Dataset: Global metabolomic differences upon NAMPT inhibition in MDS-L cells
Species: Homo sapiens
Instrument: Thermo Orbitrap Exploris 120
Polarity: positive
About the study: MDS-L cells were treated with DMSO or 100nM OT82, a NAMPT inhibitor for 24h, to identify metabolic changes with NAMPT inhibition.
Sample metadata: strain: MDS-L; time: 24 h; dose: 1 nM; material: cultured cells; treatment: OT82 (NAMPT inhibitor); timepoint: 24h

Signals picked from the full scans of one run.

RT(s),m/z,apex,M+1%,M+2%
3,111.530,6.8e4,-,-
3,163.984,5.5e4,-,-
3,127.972,5.4e4,-,-
3,213.946,5.2e4,-,-
3,96.010,4.6e4,-,-
3,224.992,4.4e4,-,-
3,132.975,4.4e4,-,-
3,137.964,3.7e4,-,-
3,252.401,3.1e4,-,-
3,140.981,3.0e4,-,-
3,170.985,2.9e4,-,-
4,139.963,4.9e5,-,-
4,111.969,3.8e5,-,-
4,140.962,2.1e5,-,-
4,304.892,1.4e5,-,-
4,86.006,1.4e5,-,-
4,119.029,1.4e5,-,-
4,98.016,1.3e5,-,-
4,172.006,1.0e5,-,-
4,113.030,7.8e4,-,-
4,264.873,7.4e4,-,-
4,177.980,7.2e4,-,-
4,160.964,6.3e4,-,-
4,125.536,6.1e4,-,-
4,72.937,5.4e4,-,-
4,286.892,5.2e4,-,-
4,336.803,4.9e4,-,-
4,201.991,4.2e4,-,-
4,142.956,4.1e4,-,-
4,92.014,4.1e4,-,-
4,118.029,4.0e4,-,-
4,290.913,3.9e4,-,-
4,150.996,3.8e4,-,-
4,178.975,3.5e4,-,-
4,138.995,3.3e4,-,-
4,305.899,2.0e5,-,-
4,110.520,1.8e5,-,-
4,200.000,1.8e5,-,-
4,328.915,1.4e5,-,-
4,193.930,1.3e5,-,-
4,178.991,1.2e5,-,-
4,179.493,7.6e4,-,-
4,155.991,5.9e4,-,-
4,183.982,4.6e4,-,-
4,109.524,4.5e4,-,-
4,318.908,4.3e4,-,-
4,119.517,4.0e4,-,-
4,318.792,3.7e4,-,-
4,233.470,3.6e4,-,-
4,303.904,3.5e4,-,-
4,219.473,3.3e4,-,-
4,170.985,2.9e4,-,-
4,354.932,2.8e4,-,-
4,109.023,4.8e5,-,-
4,195.993,3.6e5,-,-
4,259.894,1.2e5,-,-
4,88.004,1.1e5,-,-
4,235.960,8.1e4,-,-
4,234.957,8.0e4,-,-
4,224.988,7.0e4,-,-
4,69.994,6.5e4,-,-
4,125.964,6.5e4,-,-
4,271.917,6.5e4,-,-
4,173.985,5.1e4,-,-
4,168.999,4.7e4,-,-
4,196.994,4.5e4,-,-
4,171.065,3.7e4,-,-
4,122.964,3.6e4,-,-
4,249.939,3.4e4,-,-
4,114.961,3.3e4,-,-
4,221.985,3.3e4,-,-
4,303.921,2.9e4,-,-
5,99.011,3.8e5,-,-
5,183.988,3.7e5,-,-
5,161.970,2.0e5,-,-
5,156.991,2.0e5,-,-
5,157.974,1.8e5,-,-
5,174.953,1.7e5,-,-
5,200.996,1.1e5,-,-
5,77.001,1.1e5,-,-
5,318.887,8.0e4,-,-
5,121.966,5.0e4,-,-
5,67.996,4.3e4,-,-
5,127.980,4.2e4,-,-
5,153.993,3.7e4,-,-
5,108.015,3.4e4,-,-
5,151.937,3.0e4,-,-
5,155.967,3.0e4,-,-
5,251.929,2.9e4,-,-
5,271.894,2.9e4,-,-
5,90.007,3.8e5,-,-
5,90.005,1.8e5,-,-
5,114.964,1.6e5,-,-
5,155.975,9.2e4,-,-
5,77.500,6.6e4,-,-
5,191.001,6.5e4,-,-
5,83.039,5.7e4,-,-
5,295.871,5.5e4,-,-
5,119.014,5.0e4,-,-
5,246.862,4.4e4,-,-
5,224.465,3.4e4,-,-
5,248.901,3.0e4,-,-
5,307.900,3.0e4,-,-
5,143.959,1.9e5,-,-
5,92.504,7.4e4,-,-
5,193.989,5.3e4,-,-
5,277.860,5.0e4,-,-
5,133.927,4.3e4,-,-
5,236.460,3.4e4,-,-
5,124.978,3.3e4,-,-
5,106.022,3.1e4,-,-
5,160.972,1.1e5,-,-
5,160.970,8.2e4,-,-
5,120.027,6.2e4,-,-
5,112.021,4.7e4,-,-
5,351.437,4.0e4,-,-
5,94.012,3.1e4,-,-
6,78.500,7.6e4,-,-
6,126.987,4.0e4,-,-
6,84.960,3.0e4,-,-
6,173.081,2.9e4,-,-
6,114.017,5.0e4,-,-
6,357.952,5.0e4,-,-
6,179.064,3.3e4,-,-
6,143.070,3.2e4,-,-
6,186.131,2.9e4,-,-
6,115.050,3.0e4,-,-
7,143.959,1.5e5,-,-
7,96.010,3.6e4,-,-
7,175.955,3.3e4,-,-
8,115.964,3.1e5,-,-
8,161.970,1.5e5,-,-
8,167.013,1.1e5,-,-
8,101.012,1.1e5,-,-
8,181.996,4.4e4,-,-
8,87.506,3.3e4,-,-
8,129.018,2.8e4,-,-
8,74.531,2.8e4,-,-
8,95.044,3.6e4,-,-
8,113.035,3.0e4,-,-
9,91.009,4.9e4,-,-
9,89.002,4.4e4,-,-
9,114.022,3.9e4,-,-
9,141.091,3.2e4,-,-
9,140.068,2.7e4,-,-
9,68.993,3.9e5,-,-
9,186.981,2.8e5,-,-
9,80.049,3.1e4,-,-
9,113.030,3.6e4,-,-
10,112.520,1.0e5,-,-
10,131.534,2.9e4,-,-
10,154.475,2.8e4,-,-
10,101.011,1.0e5,-,-
10,165.983,1.1e5,-,-
10,93.034,3.0e4,-,-
11,187.958,3.2e4,-,-
11,273.891,6.5e4,-,-
11,317.900,4.8e4,-,-
11,270.910,3.0e4,-,-
11,97.992,2.8e4,-,-
12,181.996,4.1e4,-,-
12,90.028,3.0e4,-,-
12,270.887,3.0e4,-,-
12,91.025,2.9e4,-,-
12,101.011,1.0e5,-,-
12,112.520,6.5e4,-,-
13,114.066,2.7e4,-,-
13,120.027,4.6e4,-,-
13,77.500,3.1e4,-,-
14,119.528,1.5e5,-,-
14,291.378,4.8e4,-,-
14,261.891,3.1e4,-,-
14,271.402,2.7e4,-,-
14,238.431,3.0e4,-,-
15,264.381,3.2e4,-,-
15,100.033,2.8e4,-,-
15,143.959,1.1e5,-,-
15,91.508,2.8e4,-,-
17,112.520,8.1e4,-,-
17,292.376,1.3e5,-,-
17,231.916,3.6e4,-,-
17,303.884,1.8e5,-,-
17,161.970,1.3e5,-,-
17,275.889,1.1e5,-,-
17,120.027,5.2e4,-,-
17,283.370,5.0e4,-,-
18,255.376,1.1e5,-,-
18,266.884,9.5e4,17,-
19,112.520,7.7e4,-,-
19,120.027,5.1e4,-,-
19,254.378,3.0e4,-,-
19,252.886,3.8e4,-,-
19,80.050,2.9e4,-,-
20,148.958,2.9e4,-,-
20,159.962,7.0e4,-,-
20,259.402,5.7e4,-,-
20,246.370,2.8e4,-,-
20,83.038,7.0e4,-,-
20,265.886,3.3e4,-,-
20,149.956,2.0e5,-,-
21,169.998,3.6e4,-,-
21,204.967,1.1e5,-,-
21,177.975,2.9e4,-,-
21,112.520,6.8e4,-,-
21,119.029,4.9e4,-,-
21,112.021,3.9e4,-,-
22,120.027,4.8e4,-,-
22,153.959,2.8e4,-,-
23,119.029,3.4e4,-,-
23,174.977,4.5e4,-,-
23,249.957,3.0e4,-,-
24,217.003,4.4e4,-,-
25,159.965,1.1e5,-,-
25,186.993,7.7e4,-,-
25,101.012,1.0e5,-,-
25,112.520,6.7e4,-,-
25,99.056,3.2e4,-,-
25,173.081,2.9e4,-,-
26,258.886,3.9e4,-,-
26,89.002,3.7e4,-,-
27,284.911,2.9e4,-,-
27,79.520,2.8e4,-,-
28,217.034,3.2e4,-,-
29,254.949,8.2e4,-,-
29,112.520,6.5e4,-,-
29,167.977,2.8e4,-,-
30,149.956,1.6e5,-,-
30,101.012,1.0e5,-,-
30,175.942,4.4e4,-,-
30,181.996,3.9e4,-,-
30,175.977,2.9e4,-,-
30,236.939,1.7e5,-,-
30,208.944,4.9e4,-,-
30,120.028,4.3e4,-,-
30,115.050,3.3e4,-,-
31,187.960,4.7e4,-,-
32,187.096,3.1e4,-,-
32,171.993,4.9e5,-,-
32,112.520,6.4e4,-,-
32,301.474,5.0e4,-,-
33,119.029,3.3e4,-,-
33,199.434,4.0e4,-,-
33,220.111,3.9e4,-,-
33,240.449,3.3e4,-,-
33,200.766,2.8e5,-,-
33,188.759,4.0e4,-,-
34,307.653,5.0e5,24,-
34,77.999,4.0e5,-,-
34,308.134,6.3e4,-,-
34,112.520,5.7e4,-,-
34,263.146,2.3e5,12,-
34,94.545,1.2e5,-,-
34,300.645,9.2e4,-,-
34,204.088,3.0e4,-,-
34,74.032,2.5e5,-,-
34,194.762,4.1e4,-,-
34,163.133,3.1e4,-,-
34,343.145,2.0e5,28,-
34,91.045,9.4e4,-,-
34,448.291,7.5e4,33,-
34,103.552,7.0e4,-,-
34,201.100,6.7e4,-,-
34,119.030,5.0e4,-,-
34,71.531,3.9e4,-,-
34,155.994,3.8e4,-,-
34,179.991,3.4e4,-,-
35,102.553,4.5e5,-,-
35,96.553,2.4e5,-,-
35,94.547,1.7e5,-,-
35,72.028,1.3e5,-,-
35,176.092,1.1e5,-,-
35,132.077,9.4e4,-,-
35,84.038,9.3e4,-,-
35,169.046,9.3e4,-,-
35,255.939,9.3e4,-,-
35,467.801,8.4e4,-,-
35,146.030,6.8e4,-,-
35,242.000,6.0e4,-,-
35,85.045,4.7e4,-,-
35,273.949,4.5e4,-,-
35,103.055,4.1e4,-,-
35,101.025,4.1e4,-,-
35,265.016,3.6e4,-,-
35,135.945,3.5e4,-,-
35,112.021,3.3e4,-,-
35,308.656,3.1e4,-,-
35,123.040,4.2e5,12,13
35,95.044,4.1e5,-,-
35,110.009,3.4e5,13,15
35,74.531,3.3e5,-,-
35,91.542,1.7e5,-,-
35,100.025,1.7e5,-,-
35,93.602,1.5e5,-,-
35,71.529,9.4e4,-,-
35,141.051,8.7e4,-,-
35,82.014,8.5e4,-,-
35,250.960,8.3e4,-,-
35,485.812,7.6e4,-,-
35,234.430,5.8e4,-,-
35,227.944,5.8e4,-,-
35,244.947,5.8e4,-,-
35,227.983,5.0e4,-,-
35,168.444,3.7e4,-,-
35,117.935,3.6e4,-,-
35,278.897,3.5e4,-,-
35,97.053,3.4e4,-,-
35,203.007,3.1e4,-,-
35,65.575,2.8e4,-,-
35,94.546,3.5e5,-,-
35,65.073,2.6e5,-,-
35,74.032,2.2e5,-,-
35,152.036,1.7e5,-,-
35,84.081,1.6e5,-,-
35,102.115,1.4e5,-,-
35,85.089,1.3e5,-,-
35,291.640,1.2e5,19,-
35,89.545,1.0e5,-,-
35,74.033,1.0e5,-,-
35,184.961,7.4e4,-,-
35,103.053,5.4e4,-,-
35,118.035,4.3e4,-,-
35,168.051,3.8e4,-,-
35,95.546,3.7e4,-,-
35,97.552,3.5e4,-,-
35,82.040,2.7e4,-,-
36,129.139,4.5e5,-,-
36,305.148,2.9e5,-,-
36,112.112,2.6e5,-,-
36,248.090,7.9e4,-,-
36,147.113,1.9e5,-,-
36,208.087,6.6e4,-,-
36,103.051,2.9e4,-,-
36,236.907,1.6e5,-,-
36,133.097,7.6e4,-,-
36,304.894,4.2e5,-,-
36,204.957,4.2e5,13,17
36,340.932,4.1e5,14,-
36,440.869,2.6e5,-,-
36,372.882,2.1e5,-,-
36,253.910,2.1e5,-,-
36,225.915,1.6e5,-,-
36,508.857,1.6e5,-,-
36,306.895,1.6e5,-,-
36,238.907,1.1e5,-,-
36,442.870,9.3e4,-,-
36,307.893,9.3e4,-,-
36,374.882,9.1e4,-,-
36,281.904,8.4e4,-,-
36,349.892,8.3e4,-,-
36,578.845,7.9e4,-,-
36,510.857,7.7e4,-,-
36,361.890,6.8e4,-,-
36,308.890,6.7e4,-,-
36,389.884,5.6e4,-,-
36,240.903,3.7e4,-,-
37,408.919,4.6e5,-,-
37,106.951,2.5e5,-,-
37,809.823,9.4e4,-,-
37,410.917,7.2e4,-,-
37,411.866,7.1e4,-,-
37,148.172,4.4e4,-,-
37,615.829,3.8e4,-,-
37,544.895,3.5e5,-,-
37,476.907,3.2e5,18,-
37,691.867,3.0e5,-,-
37,612.882,2.9e5,21,14
37,748.857,2.0e5,22,-
37,793.848,1.6e5,-,-
37,140.068,1.6e5,-,-
37,816.844,1.5e5,-,-
37,493.202,1.0e5,-,-
37,623.879,9.7e4,-,-
37,707.841,9.4e4,-,-
37,655.871,9.1e4,-,-
37,726.361,8.7e4,-,-
37,895.829,8.3e4,-,-
37,204.220,7.9e4,-,-
37,177.061,6.9e4,-,-
37,287.070,5.1e4,-,-
37,916.781,4.4e4,-,-
37,168.147,3.0e5,-,-
37,293.151,1.3e5,-,-
37,843.816,8.1e4,-,-
37,156.042,7.6e4,-,-
37,794.349,6.6e4,-,-
37,903.817,6.1e4,-,-
37,169.095,5.0e4,-,-
37,327.052,4.9e4,-,-
37,365.194,5.0e5,-,-
37,677.359,4.9e5,85,-
37,711.353,4.8e5,99,-
37,881.321,4.5e5,-,-
37,643.365,3.8e5,-,-
37,915.315,3.6e5,62,-
37,752.831,3.5e5,-,-
37,820.819,3.2e5,-,-
37,759.854,3.0e5,-,-
37,725.860,2.7e5,-,-
37,680.869,2.7e5,-,-
37,827.842,2.5e5,-,-
